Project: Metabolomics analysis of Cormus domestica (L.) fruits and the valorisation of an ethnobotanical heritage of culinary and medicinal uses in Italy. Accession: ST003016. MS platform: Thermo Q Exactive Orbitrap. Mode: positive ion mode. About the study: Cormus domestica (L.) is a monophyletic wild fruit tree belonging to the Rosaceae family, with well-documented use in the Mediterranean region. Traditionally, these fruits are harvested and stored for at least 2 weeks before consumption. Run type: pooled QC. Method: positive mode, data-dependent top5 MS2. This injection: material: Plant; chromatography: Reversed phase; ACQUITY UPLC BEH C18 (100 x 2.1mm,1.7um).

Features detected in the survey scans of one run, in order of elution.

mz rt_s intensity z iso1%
145.122 380 9.7e5 - -
350.269 380 8.2e5 - -
258.170 380 5.9e5 - -
427.220 380 5.5e5 - -
217.120 381 1.9e6 - -
127.112 381 1.3e6 - -
325.227 381 5.1e6 1 22
311.146 381 2.6e6 1 15
332.258 381 1.4e6 - -
306.191 381 8.2e5 - -
295.151 382 6.5e6 1 15
441.172 382 5.8e6 - -
436.217 382 3.4e6 - -
281.172 382 2.4e6 - -
233.114 382 1.5e6 - -
211.132 382 1.4e6 - -
383.168 382 1.1e6 - -
401.180 382 8.9e5 - -
133.065 382 6.4e5 - -
337.162 383 1.2e6 - -
318.227 383 1.1e6 - -
127.075 383 6.6e5 - -
192.174 383 5.4e5 - -
173.985 384 1.8e6 - -
209.078 385 1.7e6 - -
397.183 385 1.1e6 - -
140.068 385 1.1e6 - -
276.180 385 6.4e5 - -
185.117 385 6.2e5 - -
194.117 385 6.0e5 - -
209.114 386 3.8e6 - -
281.136 386 2.1e6 - -
433.204 386 1.7e6 - -
487.214 386 1.6e6 - -
244.227 386 1.1e6 - -
207.099 386 1.0e6 - -
155.143 386 1.0e6 - -
369.188 386 1.6e6 1 25
329.243 386 1.3e6 - -
115.039 386 1.2e6 - -
